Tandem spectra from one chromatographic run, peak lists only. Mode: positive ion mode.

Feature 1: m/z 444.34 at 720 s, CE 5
strong at m/z 315.18,317.18,427.31,444.33.
weak at m/z 51.91,62.33,78.55,145.94,148.07,182.49,192.67,209.11,227.12,251.27,278.15,363.72,373.44,399.25,403.13,416.00,428.31,444.41.

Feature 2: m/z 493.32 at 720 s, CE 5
strong at m/z 493.32.
weak at m/z 103.59,125.15,194.52,319.30,338.06,354.08,357.87,386.36,415.46,420.75,445.39,457.76,477.98.

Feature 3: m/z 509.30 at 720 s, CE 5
strong at m/z 509.29.
weak at m/z 81.20,164.08,349.83,412.54,424.76,444.32,478.65,491.43,493.43,502.90,509.22,509.43.

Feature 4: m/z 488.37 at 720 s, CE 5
strong at m/z 471.34,488.37.
weak at m/z 119.04,121.06,165.09,165.11,209.11,233.18,265.16,275.24,277.21,278.22,315.18,359.21,360.21,398.22,417.19,463.57,472.34,473.35,488.16,488.33.

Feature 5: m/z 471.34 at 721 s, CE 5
strong at m/z 165.24,166.09,177.10,233.18,255.19,277.21,341.19,359.20,471.34.
weak at m/z 58.06,89.05,121.06,159.01,165.08,209.11,227.13,277.20,363.32,386.24,432.07,451.52,471.39.

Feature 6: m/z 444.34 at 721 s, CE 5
strong at m/z 121.06,133.08,315.18,427.31,444.34.
weak at m/z 77.03,103.05,165.08,204.95,210.12,233.19,277.21,286.46,316.18,317.18,399.37,407.13,428.31,428.53,429.39,436.89,444.40.

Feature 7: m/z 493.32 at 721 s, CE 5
strong at m/z 493.32.
weak at m/z 149.05,151.99,197.18,210.62,276.14,342.08,344.38,386.58,401.83,426.61,438.81,479.27,493.10,493.25.

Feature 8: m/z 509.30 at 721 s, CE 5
strong at m/z 509.30.
weak at m/z 244.11,378.97,402.23,493.35,495.35,509.60.

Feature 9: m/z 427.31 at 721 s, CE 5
strong at m/z 50.84,51.37,96.06,133.08,165.08,169.33,181.97,209.72,217.59,234.44,289.23,304.67,310.26,311.29,315.18,320.40,325.21,383.22,387.31,404.29,427.31.
weak at m/z 215.29.

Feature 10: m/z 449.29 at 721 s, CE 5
strong at m/z 449.29.
weak at m/z 94.32,124.83,175.90,202.91,238.07,238.71,277.77,280.46,288.00,316.83,325.55,337.16,342.15,375.25,407.95,422.85,427.72,432.55,436.23,449.27,449.32.

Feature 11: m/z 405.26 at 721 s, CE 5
strong at m/z 405.26.
weak at m/z 100.74,131.08,205.10,243.40,286.14,293.13,306.76,361.03,405.20,405.24.

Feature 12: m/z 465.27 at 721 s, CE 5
strong at m/z 465.27.
weak at m/z 105.04,119.71,306.05,323.18,354.02,420.04,433.30,451.30,465.23,465.24,465.33.

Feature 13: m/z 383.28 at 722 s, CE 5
strong at m/z 134.08,271.15,271.16,383.29.
weak at m/z 89.05,121.05,121.06,123.11,127.44,165.09,167.10,194.12,195.32,209.11,210.11,267.09,271.84,272.15,299.18,343.30,369.39,383.21.

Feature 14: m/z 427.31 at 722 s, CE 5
strong at m/z 315.18,427.31.
weak at m/z 77.44,92.39,93.06,121.06,133.08,165.08,177.10,209.39,233.18,233.19,262.84,271.16,310.93,311.30,316.19,321.25,342.20,344.43,387.32,388.50.

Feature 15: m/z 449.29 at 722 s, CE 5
strong at m/z 449.29,449.30.
weak at m/z 66.95,189.11,300.51,314.14,381.33,433.28,449.35.

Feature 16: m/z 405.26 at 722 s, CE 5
strong at m/z 405.26.
weak at m/z 250.94,317.01,358.11,359.83,405.22.

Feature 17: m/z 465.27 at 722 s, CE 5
strong at m/z 465.27.
weak at m/z 167.03,221.06,225.11,271.42,307.16,316.95,335.88,344.92,384.09,384.12,386.12,395.21,405.95,424.71,451.30,465.20.

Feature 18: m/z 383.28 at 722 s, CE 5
strong at m/z 133.08,163.11,165.08,167.10,178.11,233.19,271.15,272.15,320.13,383.24,383.28.
weak at m/z 73.20,106.31,121.06,166.09,177.11,235.19,302.52,368.39.

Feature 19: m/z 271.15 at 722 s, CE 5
strong at m/z 67.39,97.84,117.55,145.08,211.20,228.38,265.47,271.15.
weak at m/z 65.09,71.61,92.70,116.37,121.06,137.76,156.88,165.09,165.82,207.51,224.07,231.86,242.21,271.24.

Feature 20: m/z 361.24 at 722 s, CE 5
strong at m/z 361.24.
weak at m/z 171.81,191.42,249.10,272.30,279.89,300.49,302.75,335.09,353.29.

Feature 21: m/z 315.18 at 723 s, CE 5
strong at m/z 92.05,111.04,120.97,133.08,135.69,165.08,165.85,178.12,217.96,276.04,278.04,286.31,314.99,315.18,315.35,315.38.

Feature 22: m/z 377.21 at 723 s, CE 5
strong at m/z 377.21,377.22.
weak at m/z 204.02,211.14,259.74,259.87,305.56,311.81,339.15,377.31.

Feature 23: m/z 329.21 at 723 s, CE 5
strong at m/z 76.94,161.09,269.88,279.17,329.15,329.20.

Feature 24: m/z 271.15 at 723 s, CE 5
strong at m/z 50.32,54.18,78.37,89.05,92.05,95.04,98.89,122.06,142.15,192.13,192.88,209.11,231.13,271.15,271.24.
weak at m/z 209.11.

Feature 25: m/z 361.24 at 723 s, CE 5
strong at m/z 361.24.
weak at m/z 193.78,196.24,256.85,294.93,297.25,298.08,305.16,309.28,342.96.

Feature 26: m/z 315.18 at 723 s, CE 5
strong at m/z 165.08,165.43,177.37,315.18.
weak at m/z 89.05,133.08,165.89,200.85,235.02,260.44,275.11,276.05.

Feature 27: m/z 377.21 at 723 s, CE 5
strong at m/z 202.04,228.75,347.17,377.21.
weak at m/z 64.40,149.02,159.06,227.13,237.12,239.14,242.28,298.30,370.35.

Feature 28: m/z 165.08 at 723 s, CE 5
strong at m/z 57.45,58.66,63.21,71.16,71.62,72.31,75.00,90.91,93.06,94.30,97.19,97.31,97.96,101.08,106.06,121.77,125.98,138.00,148.60,152.85,155.69,161.90.

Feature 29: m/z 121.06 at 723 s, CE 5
strong at m/z 59.27,75.80,100.80,111.32,121.02,121.06.

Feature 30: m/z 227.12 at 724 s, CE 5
strong at m/z 113.24,119.04,208.22,227.03,227.20.

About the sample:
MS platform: Waters SYNAPT G2-S
